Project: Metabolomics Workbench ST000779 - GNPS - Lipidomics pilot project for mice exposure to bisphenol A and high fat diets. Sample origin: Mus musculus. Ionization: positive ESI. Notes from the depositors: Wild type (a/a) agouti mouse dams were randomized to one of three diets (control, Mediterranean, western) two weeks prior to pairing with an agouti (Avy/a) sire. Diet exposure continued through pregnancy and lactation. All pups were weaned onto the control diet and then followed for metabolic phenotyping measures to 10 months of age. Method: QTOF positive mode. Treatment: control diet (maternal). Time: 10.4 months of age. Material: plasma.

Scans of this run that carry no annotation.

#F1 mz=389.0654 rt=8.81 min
• 116.969:150
• 134.979:43
• 152.989:31
• 195.036:999
• 329.008:41
• 371.055:279
• 389.066:76

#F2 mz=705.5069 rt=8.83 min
• 283.274:21
• 301.292:24
• 453.229:45
• 579.360:80
• 610.574:34
• 629.595:21
• 631.587:489
• 647.554:100
• 663.535:999
• 665.665:169
• 670.556:21
• 670.604:33
• 670.635:138
• 683.563:25
• 683.651:690
• 705.497:927

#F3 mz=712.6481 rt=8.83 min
• 88.077:75
• 327.079:51
• 453.220:68
• 579.360:150
• 631.580:333
• 647.555:127
• 647.582:38
• 663.452:29
• 663.534:599
• 665.661:146
• 665.696:23
• 670.633:87
• 670.654:29
• 683.547:31
• 683.622:216
• 683.665:173
• 683.691:67
• 704.672:30
• 705.505:999
• 705.600:253
• 705.655:174
• 712.644:121

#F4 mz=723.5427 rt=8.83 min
• 323.226:165
• 341.237:113
• 379.251:29
• 397.262:22
• 579.358:13
• 607.498:13
• 631.584:37
• 647.559:21
• 663.524:424
• 665.665:13
• 670.639:15
• 683.651:49
• 705.503:99
• 705.596:28
• 705.654:18
• 706.505:20
• 712.658:31
• 723.546:999

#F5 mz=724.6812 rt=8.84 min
• 100.112:118
• 323.226:488
• 324.230:111
• 341.237:674
• 342.238:61
• 359.248:51
• 379.252:105
• 380.258:23
• 397.264:91
• 398.266:21
• 607.496:29
• 631.579:51
• 647.563:53
• 663.525:999
• 664.526:554
• 681.533:21
• 683.669:38
• 705.507:122
• 705.604:21
• 705.659:28
• 706.504:33
• 712.646:21
• 721.261:21
• 722.259:21
• 724.679:244

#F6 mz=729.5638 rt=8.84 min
• 323.225:118
• 324.230:58
• 329.244:23
• 341.236:273
• 342.240:149
• 359.252:21
• 379.254:37
• 380.256:24
• 631.592:21
• 647.559:836
• 663.520:263
• 664.527:426
• 669.534:48
• 705.497:34
• 706.495:20
• 707.509:22
• 723.543:521
• 724.546:999
• 724.680:97
• 727.261:23
• 729.563:391

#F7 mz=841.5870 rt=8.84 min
• 184.074:216
• 217.018:637
• 647.557:999
• 663.524:46
• 664.527:49
• 723.547:122
• 724.546:170
• 729.568:109
• 758.570:832
• 841.587:579

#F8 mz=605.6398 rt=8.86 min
• 195.036:466
• 217.017:22
• 268.952:52
• 295.005:21
• 310.997:109
• 329.009:222
• 353.044:54
• 371.055:999
• 411.046:21
• 565.079:49

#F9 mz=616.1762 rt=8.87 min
• 329.006:31
• 353.046:22
• 371.054:144
• 557.163:101
• 605.548:27
• 610.576:47
• 611.578:999
• 612.584:142
• 616.176:818

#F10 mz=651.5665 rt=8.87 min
• 264.269:172
• 265.273:128
• 282.279:22
• 283.285:21
• 342.310:63
• 343.312:71
• 344.316:33
• 608.574:48
• 609.576:81
• 610.577:999
• 611.580:42
• 615.628:57
• 616.177:56
• 632.635:21
• 633.638:720
• 645.615:46
• 651.572:289

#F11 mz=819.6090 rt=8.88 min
• 184.073:155
• 195.036:639
• 579.546:34
• 601.520:35
• 610.572:91
• 616.176:479
• 633.643:175
• 651.576:63
• 699.499:139
• 699.593:45
• 699.645:35
• 810.208:323
• 810.598:999
• 819.607:153

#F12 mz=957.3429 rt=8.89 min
• 184.073:54
• 195.036:589
• 579.538:29
• 601.509:29
• 601.529:27
• 610.579:71
• 616.175:299
• 633.633:128
• 647.555:29
• 651.552:26
• 699.492:145
• 699.599:22
• 763.623:21
• 810.204:285
• 810.602:999
• 819.551:42
• 819.606:253
• 819.696:24
• 819.719:25

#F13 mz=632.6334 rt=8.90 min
• 252.270:21
• 264.270:261
• 267.270:29
• 282.279:41
• 607.568:946
• 614.625:53
• 632.624:999

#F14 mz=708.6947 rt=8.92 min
• 264.269:108
• 614.622:26
• 632.635:279
• 647.462:21
• 647.560:172
• 648.564:25
• 650.472:75
• 650.568:999
• 650.646:45
• 708.694:81

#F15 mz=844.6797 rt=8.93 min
• 184.074:61
• 195.036:190
• 217.019:101
• 218.022:36
• 264.268:59
• 411.347:35
• 435.354:32
• 442.315:32
• 575.509:20
• 603.539:34
• 632.636:233
• 647.560:260
• 648.502:38
• 648.563:103
• 649.566:74
• 650.471:77
• 650.569:999
• 650.648:49
• 708.514:147
• 708.590:490
• 708.699:227
• 786.604:66

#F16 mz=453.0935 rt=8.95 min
• 217.018:339
• 259.066:999
• 453.094:223

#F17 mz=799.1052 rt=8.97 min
• 217.018:541
• 259.065:34
• 393.036:27
• 411.047:999
• 587.054:121
• 605.075:374
• 781.083:48
• 799.104:169

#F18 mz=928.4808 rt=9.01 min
• 59.064:12
• 313.275:48
• 341.306:60
• 579.535:12
• 629.485:5
• 635.581:5
• 648.565:5
• 653.568:17
• 670.459:6
• 670.535:23
• 670.602:93
• 670.665:23
• 673.958:6
• 835.526:7
• 843.421:6
• 861.427:23
• 868.001:5
• 870.431:40
• 901.473:115
• 911.752:8
• 925.541:5
• 928.482:999

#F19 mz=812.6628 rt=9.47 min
• 184.073:57
• 197.080:295
• 237.112:28
• 575.504:41
• 617.178:31
• 618.006:33
• 618.181:120
• 619.011:35
• 713.550:20
• 763.600:22
• 777.618:46
• 795.627:999

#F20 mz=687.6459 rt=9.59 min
• 663.628:999
• 687.645:551

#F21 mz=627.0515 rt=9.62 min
• 217.018:108
• 239.000:710
• 325.312:999
• 393.037:252
• 433.030:502
• 609.049:272
• 627.057:133

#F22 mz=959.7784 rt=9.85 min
• 59.064:47
• 619.469:28
• 874.699:53
• 923.712:991
• 959.782:999

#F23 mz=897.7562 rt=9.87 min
• 495.443:27
• 519.439:29
• 573.488:30
• 574.489:34
• 575.496:76
• 576.500:40
• 577.519:21
• 597.487:67
• 598.490:23
• 599.494:55
• 600.501:45
• 601.510:25
• 602.519:16
• 623.501:23
• 625.512:21
• 792.708:136
• 877.729:733
• 880.731:77
• 897.764:999

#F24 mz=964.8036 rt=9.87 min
• 601.523:24
• 850.697:45
• 899.713:999
• 935.785:997
• 964.800:332

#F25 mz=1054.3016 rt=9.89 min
• 221.084:18
• 239.096:11
• 281.052:27
• 295.104:11
• 299.062:25
• 341.018:9
• 355.071:114
• 359.028:9
• 369.122:10
• 415.036:15
• 429.090:64
• 503.108:56
• 577.127:17
• 924.711:7
• 949.725:51
• 951.739:40
• 968.770:10
• 973.727:207
• 1009.684:151
• 1009.798:79
• 1037.272:21
• 1054.300:999

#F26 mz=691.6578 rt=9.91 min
• 370.361:15
• 571.673:15
• 573.487:720
• 599.503:705
• 691.659:999

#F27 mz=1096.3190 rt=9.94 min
• 647.503:216
• 649.519:199
• 673.521:70
• 697.520:38
• 977.760:44
• 994.788:999
• 1096.323:33

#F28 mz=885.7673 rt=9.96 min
• 59.064:59
• 561.485:214
• 573.486:163
• 585.489:68
• 587.503:32
• 597.488:24
• 599.501:122
• 601.513:24
• 605.513:37
• 611.502:22
• 623.503:50
• 853.724:25
• 865.728:77
• 870.760:32
• 882.753:999

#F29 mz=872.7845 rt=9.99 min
• 217.019:169
• 261.221:48
• 411.049:189
• 572.476:142
• 573.483:378
• 574.492:806
• 575.496:999
• 576.507:499
• 577.510:619
• 597.488:76
• 598.493:372
• 599.496:558
• 600.508:327
• 601.511:443
• 602.524:94
• 603.525:112
• 837.723:98
• 855.737:996
• 870.000:61

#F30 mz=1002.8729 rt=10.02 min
• 337.278:35
• 623.505:301
• 625.519:103
• 647.505:26
• 649.520:400
• 671.502:28
• 673.524:77
• 901.725:23
• 953.761:89
• 970.783:363
• 999.569:30
• 999.745:999

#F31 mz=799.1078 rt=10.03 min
• 217.017:575
• 393.034:22
• 411.046:999
• 467.411:35
• 495.440:255
• 523.473:111
• 551.504:96
• 587.056:82
• 605.073:370
• 768.616:62
• 768.706:328
• 781.100:25
• 799.105:131

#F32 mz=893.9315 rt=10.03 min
• 217.018:101
• 313.273:29
• 337.275:20
• 411.048:279
• 495.443:51
• 523.475:23
• 533.455:60
• 535.473:200
• 547.476:39
• 551.512:40
• 559.475:119
• 561.491:95
• 573.490:64
• 575.503:431
• 577.518:22
• 579.531:37
• 587.052:28
• 603.539:33
• 605.073:128
• 768.620:28
• 768.713:97
• 799.110:95
• 815.718:57
• 832.572:46
• 832.601:49
• 832.741:999

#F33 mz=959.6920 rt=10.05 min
• 263.238:31
• 295.243:20
• 313.256:27
• 337.276:98
• 339.292:23
• 597.491:23
• 599.505:999
• 601.518:332
• 623.504:210
• 625.519:497
• 647.500:104
• 649.519:656
• 901.726:314
• 911.747:29
• 929.761:210
• 946.785:515
• 959.690:527

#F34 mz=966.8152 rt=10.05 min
• 88.077:29
• 339.287:8
• 575.501:14
• 599.503:100
• 601.523:24
• 603.534:72
• 605.551:10
• 612.507:13
• 619.532:10
• 623.501:24
• 625.519:55
• 638.520:10
• 647.504:12
• 649.515:65
• 650.520:8
• 651.531:8
• 667.531:23
• 877.717:19
• 901.728:255
• 906.672:7
• 929.760:28
• 946.789:75
• 949.789:14
• 959.683:351
• 959.777:289
• 963.792:8
• 966.815:999

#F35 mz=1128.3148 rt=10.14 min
• 337.274:25
• 355.071:47
• 429.091:36
• 623.505:56
• 625.520:290
• 627.537:94
• 649.521:128
• 651.534:219
• 673.520:29
• 675.535:76
• 955.783:124
• 972.805:999
• 1128.322:364

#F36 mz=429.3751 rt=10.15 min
• 57.073:17
• 133.099:9
• 135.081:23
• 135.118:9
• 136.097:15
• 137.098:19
• 149.095:70
• 151.075:10
• 160.089:9
• 163.111:92
• 165.090:354
• 175.111:42
• 177.091:61
• 179.103:12
• 186.106:9
• 187.111:24
• 189.127:17
• 191.107:48
• 193.051:16
• 195.037:68
• 203.108:12
• 205.120:53
• 219.135:39
• 226.908:10
• 235.070:27
• 247.178:13
• 261.187:10
• 329.007:12
• 345.276:18
• 359.294:44
• 371.055:118
• 387.353:10
• 401.329:34
• 401.362:10
• 411.361:30
• 429.374:999

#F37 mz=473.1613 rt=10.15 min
• 116.967:34
• 163.113:34
• 165.091:184
• 177.093:34
• 191.107:32
• 195.035:666
• 205.122:41
• 237.082:999
• 279.093:32
• 371.055:74
• 373.309:27
• 429.372:877
• 473.157:93

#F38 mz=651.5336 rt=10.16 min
• 337.276:42
• 339.291:110
• 575.501:300
• 623.504:530
• 625.519:999
• 651.533:410

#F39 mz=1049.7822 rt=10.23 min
• 195.036:110
• 623.500:44
• 625.521:21
• 649.520:52
• 651.533:178
• 653.551:64
• 677.550:109
• 699.535:23
• 701.552:45
• 954.761:55
• 963.816:70
• 981.788:83
• 998.820:999

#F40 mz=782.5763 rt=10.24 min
• 184.072:49
• 601.517:304
• 602.523:999
• 782.570:197
